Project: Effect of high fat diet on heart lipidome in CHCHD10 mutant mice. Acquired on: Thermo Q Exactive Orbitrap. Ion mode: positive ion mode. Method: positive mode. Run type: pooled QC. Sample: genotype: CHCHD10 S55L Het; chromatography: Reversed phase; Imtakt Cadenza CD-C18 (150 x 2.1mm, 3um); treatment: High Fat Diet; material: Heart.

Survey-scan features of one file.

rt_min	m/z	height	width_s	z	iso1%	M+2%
1.95	406.8878	1.3e6	6	-	-	-
1.95	392.9492	1.2e6	7	-	-	-
1.95	354.0100	1.1e6	6	-	-	-
1.95	424.8589	1.1e6	6	-	-	-
1.95	408.9232	1.1e6	6	-	-	-
1.95	285.8943	9.7e5	7	-	-	-
1.95	323.0833	9.4e5	7	-	-	-
1.95	337.9076	9.4e5	7	-	-	-
1.95	365.2274	9.1e5	7	-	-	-
1.95	443.0616	8.4e5	6	-	-	-
1.95	275.8656	7.6e5	6	-	-	-
1.95	353.8816	7.6e5	7	-	-	-
1.95	321.8918	7.4e5	10	-	-	-
1.95	259.8917	7.3e5	7	-	-	-
1.95	384.0023	7.1e5	7	-	-	-
1.95	408.8850	7.1e5	4	-	-	-
1.95	354.9941	6.7e5	7	-	-	-
1.95	534.0065	6.0e5	10	-	-	-
1.95	307.1093	5.8e5	6	-	-	-
1.95	327.8791	5.8e5	7	-	-	-
1.95	318.0011	5.8e5	6	-	-	-
1.95	390.9139	5.7e5	4	-	-	-
1.95	275.9753	5.5e5	6	-	-	-
1.95	464.0718	5.5e5	6	-	-	-
1.95	321.9339	5.0e5	6	-	-	-
1.95	547.2663	4.5e5	6	-	-	-
1.95	390.2589	4.3e5	11	-	-	-
1.95	306.1877	4.2e5	28	-	-	-
1.95	338.0387	4.0e5	11	-	-	-
1.95	251.1359	4.0e5	10	-	-	-
1.95	253.9465	4.0e5	7	-	-	-
1.95	381.0786	3.7e5	7	-	-	-
1.95	495.0658	3.5e5	6	-	-	-
1.98	364.9033	6.6e6	7	-	-	-
1.98	332.9554	5.3e6	7	-	-	-
1.98	511.8998	4.9e6	7	1	8	32
1.98	495.9258	4.9e6	7	-	-	-
1.98	317.0284	3.6e6	7	-	-	-
1.98	285.1274	2.9e6	8	1	11	-
1.98	479.9520	2.1e6	6	-	-	-
1.98	333.0022	2.0e6	7	-	-	-
1.98	350.9265	1.9e6	7	-	-	-
1.98	658.8960	1.8e6	4	-	-	-
1.98	457.9700	1.8e6	7	-	-	-
1.98	527.8739	1.7e6	7	-	-	-
1.98	366.9008	1.7e6	7	-	-	-
1.98	310.9735	1.6e6	7	-	-	-
1.98	642.9224	1.4e6	4	-	-	-
1.98	464.0249	1.4e6	7	-	-	-
1.98	369.9840	1.3e6	7	-	-	-
1.98	479.9988	1.3e6	7	-	-	-
1.98	339.0104	1.3e6	6	-	-	-
1.98	448.0977	1.3e6	6	-	-	-
1.98	620.9403	1.2e6	6	-	-	-
1.98	301.0546	1.2e6	7	-	-	-
1.98	316.9817	1.2e6	7	-	-	-
1.98	497.9228	1.2e6	4	-	-	-
1.98	321.2011	1.2e6	7	-	-	-
1.98	416.1965	1.1e6	8	-	-	-
1.98	370.9681	1.1e6	7	-	-	-
1.98	432.1706	1.1e6	7	-	-	-
1.98	370.9579	8.8e5	6	-	-	-
1.98	484.8625	8.4e5	6	-	-	-
1.98	294.9997	8.3e5	7	-	-	-
1.98	468.8885	8.3e5	7	-	-	-
1.98	676.8665	8.1e5	6	-	-	-
1.98	279.1907	8.0e5	7	-	-	-
1.98	660.8929	7.8e5	6	-	-	-
1.98	385.9577	7.7e5	6	-	-	-
1.98	529.8712	7.6e5	7	-	-	-
1.98	569.8583	7.5e5	6	-	-	-
1.98	416.9168	7.2e5	6	-	-	-
1.98	475.9405	7.0e5	6	-	-	-
1.98	516.9804	6.9e5	6	-	-	-
1.98	626.9952	6.7e5	6	-	-	-
1.98	571.8551	6.5e5	4	-	-	-
1.98	334.9521	6.5e5	7	-	-	-
1.98	604.9658	6.3e5	6	-	-	-
1.98	501.9792	6.2e5	7	-	-	-
1.98	493.0426	6.2e5	7	-	-	-
1.98	532.9539	6.2e5	6	-	-	-
1.98	432.1240	6.0e5	6	-	-	-
1.98	438.8358	5.9e5	6	-	-	-
1.98	301.1012	5.8e5	8	-	-	-
1.98	386.9417	5.8e5	6	-	-	-
1.98	642.9686	5.6e5	6	-	-	-
1.98	555.9202	5.6e5	7	-	-	-
1.98	761.9287	5.5e5	6	-	-	-
1.98	426.0689	5.3e5	6	-	-	-
1.98	305.9178	5.2e5	8	-	-	-
1.98	549.9796	5.2e5	7	-	-	-
1.98	611.0210	5.1e5	6	-	-	-
1.98	448.0510	4.9e5	6	-	-	-
1.98	296.0193	4.7e5	7	-	-	-
1.98	452.9141	4.5e5	6	-	-	-
1.98	440.8335	4.5e5	6	-	-	-
1.98	539.9461	4.5e5	7	-	-	-
1.98	457.0423	4.5e5	7	-	-	-
1.98	799.8835	4.4e5	4	-	-	-
1.98	631.8582	4.4e5	6	-	-	-
1.98	647.8319	4.3e5	4	-	-	-
1.98	337.8655	4.2e5	8	-	-	-
1.98	346.9969	4.2e5	7	-	-	-
1.98	501.0062	4.1e5	6	-	-	-
1.98	486.0064	3.9e5	6	-	-	-
1.98	509.0159	3.9e5	6	-	-	-
1.98	292.1970	3.6e5	7	-	-	-
1.98	356.9520	3.6e5	6	-	-	-
2.00	435.9880	4.0e6	7	1	12	16
2.00	539.0208	3.6e6	7	1	11	26
2.00	451.9619	2.9e6	6	1	16	25
2.00	398.0322	2.8e6	7	-	-	-
2.00	473.9440	2.7e6	7	-	-	-
2.00	344.9989	2.5e6	8	-	-	-
2.00	329.0249	2.5e6	7	1	13	-
2.00	262.1642	2.5e6	11	1	14	-
2.00	414.0060	2.4e6	7	-	-	-
2.00	523.0473	2.2e6	6	-	-	-
2.00	422.1383	2.1e6	8	1	17	-
2.00	454.0394	2.1e6	7	-	-	-
2.00	442.0426	2.0e6	7	-	-	-
2.00	322.0541	1.7e6	8	-	-	-
2.00	458.0163	1.6e6	6	-	-	-
2.00	420.0139	1.6e6	7	-	-	-
2.00	636.9145	1.4e6	6	-	-	-
2.00	674.8701	1.4e6	6	-	-	-
2.00	576.9762	1.2e6	6	-	-	-
2.00	598.9582	1.2e6	6	1	30	-
2.00	489.9182	1.2e6	6	-	-	-
2.00	282.0479	1.1e6	10	-	-	-
2.00	561.0027	1.1e6	6	-	-	-
2.00	438.0656	1.0e6	7	1	38	-
2.00	326.9474	9.7e5	7	-	-	-
2.00	438.1122	9.7e5	8	-	-	-
2.00	404.0870	9.6e5	6	-	-	-
2.00	389.1785	9.2e5	7	-	-	-
2.00	501.0651	8.9e5	6	-	-	-
2.00	470.0137	8.6e5	7	-	-	-
2.00	638.9111	8.4e5	6	-	-	-
2.00	605.0133	8.3e5	6	-	-	-
2.00	723.9718	7.9e5	6	-	-	-
2.00	332.0956	7.9e5	10	-	-	-
2.00	686.0168	7.7e5	4	-	-	-
2.00	545.0752	7.3e5	7	-	-	-
2.00	420.0606	7.1e5	7	-	-	-
2.00	313.0511	6.8e5	8	-	-	-
2.00	652.8875	6.6e5	7	-	-	-
2.00	273.0176	6.6e5	6	-	-	-
2.00	821.8658	6.5e5	6	-	-	-
2.00	811.0310	6.3e5	4	-	-	-
2.00	491.9951	6.3e5	7	-	-	-
2.00	701.9903	6.2e5	4	-	-	-
2.00	306.0802	6.0e5	6	-	-	-
2.00	666.1123	5.8e5	6	-	-	-
2.00	476.0213	5.3e5	7	-	-	-
2.00	441.9961	5.1e5	6	-	-	-
2.00	507.1197	5.1e5	6	-	-	-
2.00	589.0396	5.1e5	7	-	-	-
2.00	288.9916	5.1e5	7	-	-	-
2.00	491.9149	5.0e5	6	-	-	-
2.00	266.0741	4.9e5	7	-	-	-
2.00	376.0499	4.8e5	7	-	-	-
2.00	833.0132	4.6e5	4	-	-	-
2.00	295.0465	4.4e5	7	-	-	-
2.00	545.0289	4.3e5	6	-	-	-
2.00	507.9693	4.3e5	7	-	-	-
2.00	567.0577	4.2e5	6	-	-	-
2.00	250.1584	4.2e5	8	-	-	-
2.00	460.0142	4.1e5	6	-	-	-
2.00	773.0754	4.1e5	4	-	-	-
2.00	416.0025	4.1e5	7	-	-	-
2.00	673.3387	4.0e5	6	-	-	-
2.00	254.0686	4.0e5	10	-	-	-
2.00	279.0725	3.8e5	7	-	-	-
2.00	583.0315	3.8e5	6	-	-	-
2.00	551.1300	3.7e5	6	-	-	-
2.00	789.9650	3.7e5	7	-	-	-
2.00	500.8358	3.7e5	7	-	-	-
2.00	334.9998	3.6e5	6	-	-	-
2.00	408.9505	3.6e5	7	-	-	-
2.00	258.0635	3.5e5	11	-	-	-
2.02	269.0873	6.8e6	10	1	11	-
2.02	400.1566	4.7e6	10	1	17	-
2.02	575.1235	2.8e6	10	1	20	14
2.02	276.1798	2.4e6	10	1	14	-
2.02	251.0359	1.7e6	7	-	-	-
2.02	559.1496	9.4e5	7	-	-	-
2.02	315.1419	8.2e5	6	-	-	-
2.02	284.0982	7.8e5	10	-	-	-
2.02	415.1559	6.2e5	10	-	-	-
2.02	585.2869	5.9e5	9	-	-	-
2.02	629.3134	5.8e5	7	-	-	-
2.02	264.1425	5.6e5	8	-	-	-
2.02	525.2848	5.5e5	6	-	-	-
2.02	682.0863	5.0e5	6	-	-	-
2.02	426.1156	4.2e5	7	-	-	-
2.02	652.4093	3.9e5	7	-	-	-
2.02	474.0681	3.6e5	10	-	-	-
2.04	453.2085	2.1e6	9	1	23	-
2.04	497.2347	1.5e6	7	1	27	-
2.04	541.2610	1.1e6	9	1	35	-
2.04	537.1679	7.4e5	6	-	-	-
2.04	564.3577	6.6e5	9	1	35	-
2.04	554.2535	5.1e5	7	1	22	-
2.04	599.5467	3.9e5	10	-	-	-
2.07	365.1563	2.8e6	7	1	15	6
2.07	409.1824	2.6e6	9	1	18	5
2.07	388.2531	1.9e6	7	1	14	-
2.07	432.2799	1.7e6	9	1	20	-
2.07	476.3056	1.4e6	9	1	22	-
2.07	344.2271	1.4e6	9	1	15	22
2.07	520.3318	1.1e6	9	1	22	-
2.07	443.0814	1.1e6	9	-	-	-
2.07	480.2769	6.3e5	17	1	36	-
2.09	321.1302	1.7e6	7	1	14	-
2.09	277.1040	8.7e5	7	1	6	-
2.09	300.2010	7.7e5	7	1	17	98
2.09	371.2268	4.7e5	9	-	-	-
2.12	304.2111	5.3e6	10	1	16	-
2.12	260.1850	8.6e5	9	1	13	-
2.12	298.0961	8.0e5	9	1	13	-
2.14	361.1384	6.9e5	9	1	20	-
2.17	317.0924	7.6e5	9	1	13	10
2.17	690.4254	3.5e5	8	1	34	-
2.19	359.1028	1.8e6	8	1	14	9
2.19	646.3992	6.3e5	6	1	27	11
2.19	343.1289	3.8e5	7	1	8	27
2.21	602.3733	8.2e5	8	1	31	-
2.21	330.2267	5.0e5	7	-	-	-
2.23	558.3474	1.0e6	7	1	29	-
2.23	514.3213	9.4e5	8	1	28	-
2.23	286.2006	6.3e5	8	1	19	-
2.23	535.2506	4.6e5	7	1	25	-
2.23	579.2768	4.3e5	7	1	28	-
2.24	310.2004	1.1e6	8	1	17	-
2.24	462.2662	4.7e5	6	1	30	-
2.25	533.3246	8.5e5	8	1	27	-
2.25	470.2951	7.7e5	6	1	21	-
2.25	426.2688	4.7e5	6	1	20	-
2.25	498.2876	3.9e5	10	1	30	-
2.25	491.2244	3.4e5	7	1	28	-
2.29	288.2162	5.6e5	6	1	17	-
2.33	332.2423	5.8e6	9	1	20	2
2.35	944.5225	4.0e5	5	-	-	-
2.35	1047.9674	3.5e5	5	-	-	-
2.40	1123.2033	3.5e5	5	-	-	-
2.52	399.1436	9.1e5	80	-	-	-
2.53	358.2581	2.3e6	9	1	21	-
2.56	314.2319	6.7e5	10	1	18	-
2.70	316.2477	7.5e5	8	-	-	-
2.78	384.2736	3.3e6	8	1	22	3
2.80	360.2736	8.4e6	9	1	21	3
2.84	442.3367	5.5e5	9	1	23	-
2.95	266.1512	3.6e5	10	-	-	-
2.95	368.2790	5.4e5	9	1	24	-
3.07	500.3787	7.0e5	11	1	26	5
3.20	583.2536	2.0e6	11	-	-	-
3.23	342.2628	9.8e5	9	1	19	-
3.23	584.2572	8.0e5	9	1	22	-
3.24	416.2569	2.4e6	7	1	29	7
3.26	368.2784	1.3e6	10	1	19	-
3.26	419.3001	3.8e5	6	-	-	-
3.29	768.5353	2.1e6	6	1	59	15
3.29	394.2683	1.9e6	7	1	24	-
3.29	414.2137	1.2e6	8	1	13	-
3.29	789.4641	5.9e5	4	-	-	-
3.30	449.3471	7.2e6	9	1	29	-
3.30	421.3157	7.0e6	7	1	27	-
3.30	327.0069	1.7e6	9	1	10	-
3.30	751.5086	8.4e5	5	1	58	-
3.30	435.3316	4.8e5	8	-	-	-
3.30	291.1919	4.4e5	3	-	-	-
3.31	331.0010	6.0e5	7	-	-	-
3.31	398.2400	5.4e5	6	-	-	-
3.31	505.4097	4.6e5	9	1	29	-
3.31	773.4899	3.9e5	3	-	-	-
3.32	379.2670	6.6e5	7	-	-	-
3.33	372.3181	9.8e5	152	-	-	-
3.34	329.0039	1.8e6	9	-	-	-
3.34	558.4192	1.2e6	10	1	28	-
3.34	451.3532	4.0e5	7	-	-	-
3.36	491.3936	3.5e5	4	-	-	-
3.37	425.2283	4.1e5	6	-	-	-
3.41	412.3044	5.8e6	10	1	25	4
3.46	344.2785	3.7e6	8	1	24	-
3.50	583.7550	3.8e5	8	-	-	-
3.54	583.2533	6.4e6	10	1	35	8
3.54	582.2454	1.0e6	10	-	-	-
3.54	605.2353	5.6e5	9	1	38	-
3.54	581.2380	4.0e5	11	-	-	-
3.55	343.2945	5.0e5	7	-	-	-
3.57	621.2094	3.5e5	10	-	-	-
3.63	302.2139	6.6e5	9	-	-	-
3.65	616.4614	8.9e5	12	1	37	-
3.67	390.3107	3.5e5	12	1	12	-
3.70	288.2525	2.5e6	8	1	18	2
3.76	387.1922	2.8e6	8	1	20	-
3.76	425.1479	1.0e6	8	1	21	6
3.76	432.2499	9.7e5	7	1	23	4
3.76	518.2617	4.3e5	7	1	28	-
3.78	488.3125	4.3e5	7	1	29	7
3.92	438.3202	4.4e5	12	1	29	-
3.92	370.2942	6.7e6	8	1	22	3
3.96	674.5028	9.7e5	11	-	-	-
3.96	304.2989	5.5e5	8	1	25	-
3.97	859.5377	6.4e5	7	1	73	25
3.99	429.2655	2.5e6	9	-	-	-
3.99	531.3928	5.4e5	8	1	43	-
3.99	416.2571	3.6e5	7	1	31	-
4.01	675.5057	3.8e5	11	-	-	-
4.03	416.3369	5.2e5	7	1	31	-
4.05	368.2784	5.8e5	10	1	25	-
4.13	392.2533	1.4e6	7	1	25	4
4.13	493.3737	1.0e6	7	1	28	6
4.16	396.3099	3.1e6	8	1	26	4
4.27	583.2537	2.2e6	8	1	35	8
4.29	570.2815	2.9e6	9	1	32	7
4.29	732.5448	8.0e5	12	1	42	11
4.29	385.2727	3.5e5	9	1	26	-
4.30	592.2634	4.3e5	8	1	28	7
4.33	566.3230	4.9e5	8	1	30	-
4.33	478.3206	1.4e6	9	1	35	-
4.39	370.2942	2.2e6	11	1	20	-
4.41	542.3228	1.3e6	9	1	32	6
4.43	659.2560	1.0e6	9	1	35	13
4.44	621.3017	7.0e6	8	-	-	-
4.44	643.2836	3.4e6	9	1	34	7
4.44	603.2912	2.6e6	8	1	33	8
4.44	638.3282	1.8e6	7	1	34	7
4.44	464.3359	1.3e6	8	1	30	6
4.46	622.3051	2.4e6	8	1	23	-
4.46	665.2654	7.4e5	9	1	35	9
4.46	280.2626	1.7e6	8	1	21	-
4.47	298.2732	1.5e6	8	1	19	-
4.48	546.2813	6.0e5	7	1	25	-
4.50	437.3726	4.7e5	8	1	30	6
4.54	597.3022	8.0e5	8	1	30	-
4.56	337.2727	1.3e6	8	1	22	3
4.56	619.2842	4.6e5	8	1	30	-
4.62	490.3518	3.4e5	8	-	-	-
4.63	522.2817	3.6e5	9	1	25	-
4.66	790.5867	7.0e5	11	1	44	15
4.70	468.3075	7.0e5	8	1	28	6
4.73	468.3675	8.7e5	8	1	29	6
4.75	518.3231	2.7e6	10	1	29	6
4.76	310.2344	2.0e6	7	1	17	-
4.76	288.2525	6.6e6	7	1	18	2
4.76	326.2084	3.8e5	7	1	18	8
4.80	396.3098	1.8e6	9	1	26	3
4.80	567.2854	4.4e5	9	-	-	-
4.82	466.3517	7.5e5	16	-	-	-
4.91	565.2693	5.5e5	9	1	26	-
4.95	509.2861	8.6e5	8	1	29	7
4.95	531.2683	5.9e5	6	1	28	-
4.96	337.2725	2.1e6	8	1	22	-
4.96	668.4925	4.5e5	8	1	47	-
4.99	472.3406	4.9e5	7	1	30	-
5.00	468.3070	4.5e6	7	1	28	5
5.00	494.3225	2.8e6	8	1	27	-
5.00	363.2881	1.2e6	9	-	-	-
5.00	623.3166	8.9e5	8	1	40	-
5.00	490.2894	4.5e5	5	-	-	-
5.00	624.4654	4.4e5	8	-	-	-
5.00	605.3065	3.5e5	7	-	-	-
5.00	476.2763	3.5e5	7	-	-	-
5.02	1135.6684	3.3e6	5	1	68	27
5.02	1157.6520	7.3e5	5	1	64	-
5.02	699.4068	6.2e5	6	1	59	-
5.02	710.2762	5.9e5	8	-	-	-
5.02	848.6271	5.7e5	10	1	63	-
5.02	645.2997	4.1e5	9	1	54	-
5.02	640.3434	3.7e5	7	-	-	-
5.03	658.3071	4.8e5	7	1	41	-
5.04	422.3250	3.0e6	8	1	29	4
5.04	550.3272	9.8e5	4	1	48	-
5.04	460.3622	4.3e5	12	1	30	-
5.04	364.2913	3.6e5	8	-	-	-
5.06	800.5698	5.9e5	7	1	49	-
5.06	652.2910	5.6e5	7	-	-	-
5.07	386.3253	3.8e5	14	-	-	-
5.12	572.2964	8.3e5	8	1	34	-
5.16	756.5440	8.4e5	9	1	42	-
5.16	655.3139	4.7e5	9	1	45	-
5.19	509.2859	9.5e5	8	1	27	-
5.19	491.2752	5.4e5	5	1	31	-
5.20	606.2936	4.0e6	9	1	33	11
5.20	712.5182	1.3e6	8	1	53	-
5.20	332.3298	1.3e6	8	1	27	-
5.20	279.2308	4.2e5	8	-	-	-
5.22	1135.6691	8.6e5	5	1	41	-
5.22	340.3197	8.6e5	8	-	-	-
5.22	1115.6026	8.4e5	6	1	57	-
5.22	1133.6506	5.3e5	6	1	42	-
5.22	353.2673	4.7e5	11	-	-	-
5.24	548.2728	8.5e6	9	1	31	7
5.24	1069.6214	7.6e6	5	1	68	20
5.24	1111.6685	5.3e6	6	1	71	24
5.24	385.2723	5.0e6	7	1	22	-
5.24	1051.5749	4.1e6	5	1	62	20
5.24	1091.6034	3.6e6	5	1	49	-
